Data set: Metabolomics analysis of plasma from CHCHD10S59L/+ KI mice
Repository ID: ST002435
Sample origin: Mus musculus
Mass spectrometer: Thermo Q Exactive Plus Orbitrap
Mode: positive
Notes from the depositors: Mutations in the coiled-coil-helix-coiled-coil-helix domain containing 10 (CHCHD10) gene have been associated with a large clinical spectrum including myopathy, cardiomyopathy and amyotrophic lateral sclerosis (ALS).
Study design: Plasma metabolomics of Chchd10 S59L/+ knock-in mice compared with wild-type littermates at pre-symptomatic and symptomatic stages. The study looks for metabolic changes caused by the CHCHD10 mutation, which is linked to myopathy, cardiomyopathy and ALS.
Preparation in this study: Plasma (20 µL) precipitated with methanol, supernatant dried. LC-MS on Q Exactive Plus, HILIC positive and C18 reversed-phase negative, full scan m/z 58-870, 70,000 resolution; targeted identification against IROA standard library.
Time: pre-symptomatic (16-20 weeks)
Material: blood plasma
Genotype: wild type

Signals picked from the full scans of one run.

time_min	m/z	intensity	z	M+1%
1.18	430.377	5.8e6	-	-
1.18	467.281	5.7e6	1	31
1.18	109.102	5.2e6	-	-
1.18	319.191	5.0e6	1	22
1.18	445.369	3.7e6	-	-
1.18	270.171	3.5e6	-	-
1.18	127.076	3.3e6	-	-
1.18	275.201	2.4e6	-	-
1.18	252.160	2.4e6	-	-
1.19	353.197	2.1e7	1	20
1.19	295.228	1.9e7	1	20
1.19	91.055	7.8e6	1	8
1.19	105.070	6.9e6	1	14
1.19	81.071	4.5e6	-	-
1.19	499.270	2.9e6	1	33
1.19	422.401	2.2e6	1	27
1.19	501.286	6.4e6	-	-
1.19	254.212	4.9e6	1	16
1.19	410.400	4.3e6	1	32
1.19	366.374	3.0e6	-	-
1.19	675.679	2.3e6	1	50
1.20	507.273	4.0e6	1	35
1.20	317.212	3.4e6	1	25
1.20	330.265	3.0e6	-	-
1.20	523.247	2.4e6	1	30
1.20	228.196	1.0e8	1	15
1.20	244.191	5.0e7	1	14
1.20	193.159	1.4e7	1	18
1.20	340.358	4.1e6	1	22
1.20	272.223	3.0e6	-	-
1.20	335.223	2.7e6	1	33
1.20	352.249	2.7e6	-	-
1.20	207.138	2.6e6	-	-
1.20	313.330	2.4e6	-	-
1.20	338.342	2.1e8	1	24
1.20	226.181	1.1e8	1	15
1.20	393.287	4.8e7	1	22
1.20	401.342	4.7e7	1	30
1.20	376.260	4.3e7	1	22
1.20	209.154	3.4e7	1	16
1.20	173.133	2.4e7	1	14
1.20	208.170	2.2e7	1	15
1.20	191.143	1.9e7	1	14
1.20	175.148	1.2e7	1	15
1.20	181.159	9.2e6	1	15
1.20	81.071	5.9e6	-	-
1.20	131.086	5.8e6	1	12
1.20	111.081	3.7e6	-	-
1.20	321.316	3.5e6	-	-
1.20	227.165	3.4e6	-	-
1.20	67.055	3.2e6	-	-
1.20	69.070	2.3e6	-	-
1.21	198.186	2.4e7	1	12
1.21	163.148	1.4e7	1	13
1.21	211.170	1.1e7	1	15
1.21	95.086	1.1e7	-	-
1.21	118.066	9.3e6	-	-
1.21	105.070	6.6e6	-	-
1.21	214.181	5.7e6	1	16
1.21	245.175	3.3e6	-	-
1.21	224.165	3.2e6	1	26
1.21	206.154	2.2e6	-	-
1.21	189.128	2.1e6	-	-
1.21	310.311	1.5e7	1	17
1.21	312.327	9.8e6	-	-
1.21	170.154	5.2e6	-	-
1.21	242.176	4.3e6	-	-
1.21	398.243	3.8e6	-	-
1.21	117.070	3.6e6	-	-
1.21	83.086	2.9e6	-	-
1.21	97.065	2.5e6	-	-
1.21	309.207	2.2e6	-	-
1.22	284.295	1.6e8	1	19
1.22	619.616	1.0e7	1	47
1.22	153.091	8.5e6	-	-
1.22	565.568	6.7e6	1	50
1.22	518.313	3.0e6	-	-
1.22	331.191	2.3e6	-	-
1.22	67.055	4.1e6	-	-
1.22	353.270	3.9e6	-	-
1.22	69.070	3.5e6	-	-
1.22	368.317	3.5e6	1	20
1.22	114.092	3.2e6	-	-
1.23	282.280	2.4e9	1	20
1.23	563.553	5.8e7	1	37
1.23	352.322	3.6e7	1	28
1.23	188.129	1.7e7	1	8
1.23	336.327	1.0e7	1	22
1.23	354.338	6.1e6	1	33
1.23	149.133	5.5e6	-	-
1.23	173.118	3.8e6	-	-
1.23	200.165	3.5e6	-	-
1.23	326.306	2.9e6	-	-
1.23	424.380	2.8e6	-	-
1.23	97.102	2.4e6	-	-
1.23	367.212	2.1e6	-	-
1.23	265.253	5.7e7	1	22
1.23	109.102	2.4e7	1	12
1.23	247.243	1.7e7	1	19
1.23	537.537	1.3e7	1	39
1.23	142.123	9.3e6	1	11
1.23	153.091	8.3e6	1	16
1.23	135.081	8.2e6	1	12
1.23	501.325	7.1e6	-	-
1.23	561.537	6.5e6	1	33
1.23	212.201	5.9e6	-	-
1.23	415.213	4.4e6	1	30
1.23	240.233	3.0e6	-	-
1.23	152.107	2.9e6	-	-
1.23	351.254	2.7e6	-	-
1.23	128.107	2.5e6	-	-
1.23	335.295	2.2e6	-	-
1.23	79.055	2.2e6	-	-
1.24	256.264	4.6e8	1	17
1.24	172.133	4.2e7	1	12
1.24	155.107	1.6e7	1	10
1.24	324.291	8.3e6	1	21
1.24	125.097	5.8e6	-	-
1.24	184.170	4.8e6	1	12
1.24	93.071	4.2e6	-	-
1.24	349.202	3.2e6	-	-
1.24	270.280	2.8e6	-	-
1.24	83.086	2.4e6	-	-
1.24	611.538	2.4e6	1	53
1.24	370.333	2.2e6	-	-
1.24	72.045	2.1e6	-	-
1.24	387.194	1.0e7	1	18
1.24	297.290	3.9e6	-	-
1.24	366.301	3.9e6	1	34
1.24	367.249	3.5e6	-	-
1.24	350.306	2.8e6	-	-
1.24	182.154	2.8e6	-	-
1.25	169.123	7.7e6	1	18
1.25	280.264	2.6e8	1	18
1.25	298.275	1.5e8	1	19
1.25	263.238	4.2e7	1	18
1.25	339.301	2.0e7	1	24
1.25	156.139	1.2e7	1	13
1.25	208.134	1.0e7	1	11
1.25	245.227	1.0e7	1	23
1.25	235.091	5.4e6	1	22
1.25	230.049	4.7e6	-	-
1.25	320.257	4.3e6	-	-
1.25	299.259	3.5e6	-	-
1.25	139.112	3.1e6	-	-
1.25	153.128	3.1e6	-	-
1.25	284.259	2.8e6	-	-
1.25	253.253	2.3e6	-	-
1.26	296.259	1.2e9	1	19
1.26	279.233	1.1e8	1	19
1.26	228.233	1.9e7	1	18
1.26	318.241	1.5e7	1	21
1.26	281.248	7.0e6	-	-
1.26	310.275	2.6e6	-	-
1.26	137.133	2.3e6	-	-
1.26	234.230	2.1e6	-	-
1.26	591.511	2.1e6	-	-
1.27	200.201	6.5e6	1	12
1.27	243.211	5.1e6	1	24
1.27	121.102	4.2e6	-	-
1.27	168.139	2.1e6	-	-
1.27	247.100	2.1e7	1	13
1.27	261.222	1.6e7	-	-
1.27	233.227	1.2e7	-	-
1.27	251.238	1.0e7	-	-
1.27	277.101	6.2e6	-	-
1.27	183.138	4.8e6	1	14
1.28	282.244	5.1e6	-	-
1.28	342.320	2.2e6	-	-
1.28	270.243	2.0e7	1	19
1.28	256.228	5.7e6	1	22
1.28	291.254	4.4e6	-	-
1.28	332.221	3.1e6	1	24
1.28	253.217	2.2e6	-	-
1.28	262.225	3.1e6	-	-
1.29	293.212	2.5e7	1	20
1.29	341.317	9.6e6	-	-
1.29	275.201	7.0e6	1	23
1.29	394.354	2.7e6	-	-
1.29	209.073	2.4e6	-	-
1.29	310.238	1.4e8	1	22
1.29	292.228	1.0e8	1	17
1.29	278.249	2.9e7	1	18
1.29	435.396	1.3e7	1	28
1.29	251.103	7.0e6	1	15
1.29	242.212	5.7e6	-	-
1.29	291.217	3.1e6	-	-
1.29	343.333	2.4e6	-	-
1.29	291.196	2.1e6	-	-
1.30	268.228	3.4e6	1	24
1.30	458.349	3.3e6	1	33
1.30	237.185	2.8e6	1	17
1.30	151.112	2.8e6	-	-
1.30	254.212	1.7e7	1	19
1.30	175.149	1.6e7	1	14
1.30	151.148	2.3e6	-	-
1.30	251.139	2.2e6	-	-
1.31	228.196	1.4e8	1	14
1.31	193.159	1.8e7	1	14
1.31	240.196	7.5e6	1	12
1.31	409.380	3.5e6	1	31
1.31	344.244	2.2e6	1	24
1.31	312.254	2.9e7	1	19
1.31	314.270	2.7e7	1	17
1.31	391.179	1.7e7	1	23
1.31	211.170	1.5e7	1	15
1.31	498.290	3.4e6	1	32
1.31	480.279	3.1e6	1	30
1.31	425.411	2.1e6	1	28
1.32	294.244	1.6e8	1	19
1.32	276.233	2.1e7	1	18
1.32	277.217	1.8e7	1	20
1.32	254.248	6.7e6	1	18
1.32	355.296	3.5e6	1	23
1.32	196.170	3.2e6	-	-
1.32	259.206	3.1e6	1	25
1.32	357.312	3.0e6	1	27
1.32	210.186	2.3e6	-	-
1.32	214.181	3.7e7	1	13
1.32	144.139	6.8e6	1	8
1.32	179.143	6.5e6	1	15
1.32	161.133	5.6e6	1	13
1.32	438.380	4.9e6	1	26
1.32	393.195	1.9e7	1	25
1.32	326.233	7.6e6	1	22
1.32	328.249	4.9e6	1	23
1.32	197.154	4.8e6	1	12
1.32	203.140	2.4e6	-	-
1.33	226.181	7.9e7	1	14
1.33	244.191	2.6e7	1	13
1.33	180.175	7.1e6	1	11
1.33	198.186	7.0e6	-	-
1.33	254.095	3.3e6	-	-
1.33	334.236	2.6e6	-	-
1.33	183.138	4.7e6	1	13
1.33	251.086	4.3e6	1	17
1.33	306.207	3.9e6	1	18
1.33	449.375	2.7e6	1	32
1.33	424.365	2.6e6	1	27
1.33	208.170	2.6e6	-	-
1.34	200.165	2.5e7	1	11
1.34	324.218	3.6e6	1	22
1.34	357.174	1.3e7	1	20
1.34	268.074	4.8e6	1	14
1.34	502.375	3.6e6	1	30
1.35	212.165	1.7e7	1	14
1.35	231.105	1.1e7	1	13
1.35	439.391	5.2e6	1	35
1.35	316.285	4.7e6	1	22
1.35	167.107	4.3e6	-	-
1.35	186.149	1.5e7	1	12
1.35	147.117	7.6e6	1	12
1.35	165.128	7.3e6	1	15
1.35	169.123	3.5e6	-	-
1.35	123.117	3.4e6	1	8
1.35	437.375	3.3e6	-	-
1.36	198.149	5.2e7	1	11
1.36	210.149	2.2e7	1	13
1.36	228.160	1.9e7	1	12
1.36	182.154	1.7e7	1	13
1.36	135.117	1.4e7	1	11
1.36	181.123	1.2e7	1	12
1.36	202.144	1.1e7	1	10
1.36	199.144	6.5e6	1	12
1.36	195.138	5.2e6	1	13
1.36	163.112	5.0e6	1	11
1.36	268.228	4.1e6	1	22
1.36	353.317	3.7e6	1	22
1.36	181.026	3.5e6	-	-
1.36	153.128	3.4e6	1	13
1.36	145.101	2.6e6	-	-
1.36	216.160	4.7e6	1	13
1.36	152.144	2.8e6	-	-
1.36	170.154	2.6e6	-	-
1.36	207.160	2.0e7	1	11
1.36	226.144	4.6e6	1	15
1.36	482.406	3.3e6	1	25
1.36	196.134	2.3e6	-	-
1.37	216.196	7.1e6	1	14
1.37	409.344	2.9e6	1	26
1.37	224.186	2.8e6	-	-
1.37	194.115	2.6e6	-	-
1.37	151.097	2.3e6	-	-
1.37	172.133	4.6e8	1	10
1.37	109.102	1.9e8	1	8
1.37	155.107	1.8e8	1	10
1.37	173.118	3.9e7	1	10
1.37	174.055	1.9e7	1	10
1.37	137.096	1.8e7	1	11
1.37	119.086	1.3e7	1	10
1.37	127.112	5.6e6	1	8
1.37	91.055	3.8e6	-	-
1.38	67.055	2.2e7	1	5
1.38	184.134	7.1e6	1	10
1.38	81.071	6.2e6	1	7
1.38	171.150	6.1e6	-	-
1.38	111.081	4.0e6	-	-
1.38	83.086	3.0e6	-	-
1.38	71.050	2.5e6	-	-
1.38	526.433	2.4e6	1	42
1.38	154.123	3.9e6	-	-
1.38	93.071	3.7e6	-	-
1.38	330.265	2.7e6	1	20
1.39	170.118	2.4e8	1	9
1.39	142.123	4.5e7	1	9
1.39	188.129	4.5e7	1	10
1.39	124.113	3.7e7	1	8
1.39	107.086	1.5e7	1	11
1.39	153.091	1.5e7	1	11
1.39	152.107	1.2e7	1	9
1.39	117.070	4.3e6	-	-
1.39	105.070	4.0e6	1	13
1.39	280.228	3.5e6	1	18
1.39	123.081	3.0e6	-	-
1.39	97.102	2.2e6	-	-
1.39	381.312	5.5e7	1	22
1.39	158.118	5.2e7	1	9
1.39	95.086	3.6e7	1	8
1.39	353.281	2.6e7	1	23
1.39	297.255	2.5e7	1	18
1.39	141.091	2.2e7	1	9
1.39	125.097	1.5e7	1	9
1.39	339.265	1.4e7	1	21
1.39	118.066	1.4e7	-	-
1.39	135.081	9.8e6	1	12
1.39	530.316	9.3e6	1	32
1.39	367.297	8.5e6	1	20
1.39	365.281	7.6e6	1	22
1.39	397.307	5.1e6	1	26
1.39	251.186	4.0e6	1	15
1.39	210.110	3.5e6	-	-
1.39	367.260	2.8e6	1	18
1.39	383.292	2.7e6	1	33
1.39	263.201	2.7e6	-	-
1.39	79.055	2.5e6	-	-
1.39	283.239	2.3e6	-	-
1.39	171.102	2.2e6	-	-
1.40	308.223	2.5e7	1	23
1.40	290.212	1.2e7	1	21
1.40	395.292	3.2e6	-	-
1.40	546.311	3.2e6	1	31
1.40	262.217	2.9e6	-	-
1.40	351.265	2.6e6	-	-
1.40	403.294	2.5e6	1	29
1.40	355.260	2.4e6	-	-
1.40	570.459	2.1e6	1	40
1.40	291.196	4.2e6	1	20
1.40	363.205	3.4e6	1	22
1.40	159.102	2.4e6	-	-
1.40	325.249	6.2e8	1	20
1.40	347.231	2.8e7	1	21
1.40	273.186	5.3e6	1	23
1.40	272.202	3.9e6	1	21
1.41	341.244	3.2e7	1	20
1.41	240.079	1.5e7	1	14
1.41	223.053	8.2e6	1	13
1.42	313.249	3.4e6	1	18
1.42	156.102	5.1e6	1	11
1.43	311.234	9.3e7	1	18
1.43	339.229	3.8e7	1	21
1.43	322.202	2.2e6	1	26
1.43	333.216	4.8e6	1	20
1.43	294.207	3.4e6	1	23
1.44	144.102	4.5e6	-	-
1.44	146.060	2.8e6	1	10
1.44	319.122	2.9e6	1	19
1.49	160.134	3.6e7	1	9
1.49	143.107	6.9e6	1	9
1.49	97.102	2.7e6	-	-
1.50	133.069	2.2e6	1	9
1.50	231.105	2.8e8	-	-
1.50	167.107	5.5e7	1	11
1.50	327.229	1.9e7	1	19
1.50	233.101	1.3e7	1	16
1.50	276.164	4.2e6	-	-
1.50	309.218	3.8e6	-	-
1.50	349.211	2.7e6	1	23
1.50	125.060	2.6e6	-	-
1.51	185.100	2.5e6	-	-
1.51	105.034	2.5e6	1	9
1.52	232.109	3.3e7	1	5
1.52	213.095	6.8e6	-	-
1.53	118.066	2.3e6	-	-
1.54	370.307	8.5e6	1	21
1.57	222.069	9.7e6	1	13
1.57	205.042	4.3e6	1	14
1.58	409.190	3.6e6	1	23
1.58	118.087	3.1e6	-	-
1.59	114.092	4.4e6	1	8
1.59	356.292	2.8e6	1	21
1.59	386.138	2.7e6	1	27
1.60	220.119	2.4e6	-	-
1.60	97.040	2.3e6	-	-
1.61	325.213	4.3e6	-	-
1.61	146.118	2.2e6	-	-
1.61	297.218	6.8e6	-	-
1.61	242.139	2.8e6	-	-
1.63	343.260	3.1e6	-	-
1.65	116.071	3.1e6	-	-
1.65	478.365	3.8e6	-	-
